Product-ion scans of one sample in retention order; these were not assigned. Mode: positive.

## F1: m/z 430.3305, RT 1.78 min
137.1152|2 / 214.0285|7 / 310.0581|6 / 310.2746|3 / 340.1307|3 / 358.2049|4 / 359.1884|4 / 382.9614|3 / 384.1798|7 / 384.9594|4 / 394.2199|11 / 395.2012|6 / 402.7756|7 / 403.2554|5 / 410.8710|3 / 411.7102|2 / 412.2549|100 / 413.2750|38

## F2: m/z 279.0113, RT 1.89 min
121.0106|10 / 145.0995|17 / 177.1316|11 / 187.0775|12 / 204.9758|17 / 205.1996|14 / 209.0570|14 / 217.1587|47 / 218.1466|12 / 219.1403|20 / 231.1355|25 / 234.1656|11 / 235.1768|33 / 241.1476|54 / 259.1813|100 / 260.2635|12 / 261.1111|42 / 263.9912|18

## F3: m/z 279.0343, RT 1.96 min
118.9917|9 / 163.1402|14 / 180.0838|10 / 182.0804|6 / 201.0757|8 / 204.7675|8 / 217.1908|16 / 218.1024|13 / 219.1563|16 / 219.9920|6 / 231.0268|6 / 233.1227|20 / 241.1278|25 / 245.2211|8 / 259.1811|100 / 260.3123|11 / 261.1646|13 / 272.9604|7

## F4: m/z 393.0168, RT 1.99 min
149.0076|100 / 222.8654|18 / 251.0414|29 / 267.0814|46 / 268.2014|94 / 269.2301|65 / 277.1782|18 / 279.1227|56 / 283.2725|22 / 284.3342|22 / 345.0897|19 / 352.3669|30 / 363.9595|23 / 370.3709|25 / 373.9524|17 / 375.2545|29 / 376.2082|45 / 391.2423|18

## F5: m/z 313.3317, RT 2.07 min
123.9592|26 / 125.0534|36 / 233.9574|100 / 239.0898|80 / 253.0842|18 / 253.9907|28 / 257.2126|35 / 266.9591|25 / 273.8972|18 / 278.1158|20 / 280.1781|32 / 291.7822|24 / 294.1505|24 / 295.1601|75 / 296.2124|26 / 297.0013|46 / 301.8968|46 / 310.3361|21

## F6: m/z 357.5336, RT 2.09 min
119.9909|10 / 156.9940|16 / 247.1397|14 / 250.1152|11 / 265.1366|16 / 282.2478|10 / 282.9032|19 / 286.0506|15 / 292.9009|23 / 325.1127|100 / 326.1451|21 / 338.8456|34 / 339.1168|18 / 340.0410|17 / 340.2877|18 / 341.2949|53 / 342.0840|11 / 343.1338|11

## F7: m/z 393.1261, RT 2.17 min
263.1155|20 / 267.0607|34 / 268.1437|100 / 281.1601|48 / 295.8962|20 / 306.8968|24 / 333.0849|27 / 347.0219|32 / 348.1056|29 / 352.2231|47 / 357.8353|37 / 360.1782|23 / 363.1223|22 / 371.7449|23 / 371.9830|29 / 375.9987|21 / 376.3559|23 / 377.1241|80

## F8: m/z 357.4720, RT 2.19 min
187.0635|15 / 247.0219|21 / 247.3136|8 / 253.8344|8 / 265.3178|10 / 267.8581|14 / 279.9730|8 / 283.1174|10 / 316.8726|27 / 319.3358|11 / 323.1467|7 / 325.1530|100 / 326.0812|19 / 335.8351|13 / 339.0278|9 / 341.2923|63 / 344.1465|9 / 354.0250|9

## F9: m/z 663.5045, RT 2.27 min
495.0643|6 / 495.3307|9 / 496.0639|8 / 551.2640|42 / 551.4974|5 / 552.2537|23 / 598.6809|7 / 599.6620|7 / 601.4597|6 / 602.9297|6 / 607.3015|100 / 608.3293|50 / 609.4949|6 / 615.6927|5 / 616.6990|6 / 618.8498|6 / 642.6266|6 / 644.1943|9

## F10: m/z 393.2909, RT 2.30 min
161.0531|34 / 199.1001|38 / 251.1949|100 / 253.8966|36 / 267.1778|30 / 268.0538|63 / 269.1619|85 / 283.2635|31 / 304.9592|28 / 306.2414|39 / 307.1960|69 / 322.0222|34 / 358.0217|41 / 365.1498|30 / 366.8033|29 / 371.6668|38 / 373.1553|40 / 374.0981|44

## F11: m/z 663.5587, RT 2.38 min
363.0844|6 / 495.2578|11 / 496.1969|13 / 511.3327|5 / 533.9906|10 / 551.2815|54 / 552.2594|25 / 607.3301|100 / 607.7534|8 / 608.3200|51 / 608.6934|6 / 609.4073|12 / 616.7859|11 / 617.6588|8 / 645.0382|6 / 645.8037|12 / 646.2145|6 / 653.6478|11

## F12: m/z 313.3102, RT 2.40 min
121.9909|25 / 122.9997|63 / 149.1157|39 / 182.1154|35 / 227.8341|44 / 234.9371|19 / 235.9279|32 / 241.0217|20 / 244.0211|34 / 254.0240|52 / 256.8049|26 / 257.1745|62 / 258.2864|31 / 264.0532|24 / 267.2416|100 / 294.1781|22 / 295.8336|33 / 297.2406|19

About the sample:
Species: Fungi
MS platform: amaZon X
Preparation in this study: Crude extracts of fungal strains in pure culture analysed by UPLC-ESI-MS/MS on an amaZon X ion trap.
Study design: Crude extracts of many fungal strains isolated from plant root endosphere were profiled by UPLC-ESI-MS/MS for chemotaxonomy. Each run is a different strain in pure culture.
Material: crude extract of pure fungal culture
Method: UPLC-ESI-MS/MS, amaZon X
Setting: root endosphere isolate
Title: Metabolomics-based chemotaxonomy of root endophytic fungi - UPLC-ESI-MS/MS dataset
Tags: Endophytes, Fungi
Accession: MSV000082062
